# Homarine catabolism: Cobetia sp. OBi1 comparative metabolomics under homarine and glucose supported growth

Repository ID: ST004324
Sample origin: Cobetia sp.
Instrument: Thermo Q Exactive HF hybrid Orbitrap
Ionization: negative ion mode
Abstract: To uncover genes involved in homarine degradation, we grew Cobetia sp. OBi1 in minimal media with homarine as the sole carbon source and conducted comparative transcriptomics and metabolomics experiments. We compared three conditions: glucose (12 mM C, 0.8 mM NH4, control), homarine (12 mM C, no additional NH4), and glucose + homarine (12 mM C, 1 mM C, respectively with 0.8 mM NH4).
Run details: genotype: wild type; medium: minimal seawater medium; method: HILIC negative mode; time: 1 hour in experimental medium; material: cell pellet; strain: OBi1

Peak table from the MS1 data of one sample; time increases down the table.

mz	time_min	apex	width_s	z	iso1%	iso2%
473.283	8.68	4.5e4	37	-	-	-
271.052	8.68	4.4e4	13	-	-	-
142.050	8.68	4.3e4	53	-	-	-
164.839	8.68	3.3e4	46	-	-	-
269.055	8.70	1.3e5	14	-	-	-
61.004	8.70	3.6e4	10	-	-	-
328.169	8.71	7.2e4	22	-	-	-
125.899	8.71	6.7e4	30	-	-	-
390.886	8.71	5.2e4	37	-	-	-
162.842	8.71	4.2e4	48	-	-	-
223.029	8.73	1.6e5	33	-	-	-
188.092	8.73	1.5e5	17	-	-	-
211.931	8.73	1.5e5	44	1	22	-
128.071	8.73	7.0e4	15	-	-	-
137.891	8.73	4.7e4	68	-	-	-
288.909	8.75	2.5e5	50	-	-	-
216.036	8.75	1.6e5	67	-	-	-
155.910	8.75	4.8e4	21	-	-	-
289.909	8.75	3.9e4	50	-	-	-
157.908	8.75	3.5e4	21	-	-	-
132.992	8.75	3.2e4	41	-	-	-
114.935	8.76	2.0e5	12	-	-	-
65.013	8.76	1.1e5	7	-	-	-
212.928	8.76	1.0e5	44	-	-	-
152.883	8.76	4.4e4	22	-	-	-
275.936	8.76	3.3e4	38	-	-	-
94.997	8.76	2.7e4	14	-	-	-
225.026	8.78	1.5e5	33	-	-	-
96.921	8.78	1.3e5	18	-	-	-
287.912	8.78	9.0e4	52	-	-	-
227.023	8.78	5.1e4	32	-	-	-
336.899	8.80	1.2e5	42	-	-	-
132.899	8.80	5.3e4	47	-	-	-
150.886	8.80	4.3e4	21	-	-	-
113.060	8.80	3.2e4	43	-	-	-
111.008	8.80	2.8e4	14	-	-	-
210.938	8.81	5.6e4	6	-	-	-
195.051	8.81	3.9e4	31	-	-	-
108.901	8.83	9.4e4	42	-	-	-
81.045	8.85	1.9e5	16	-	-	-
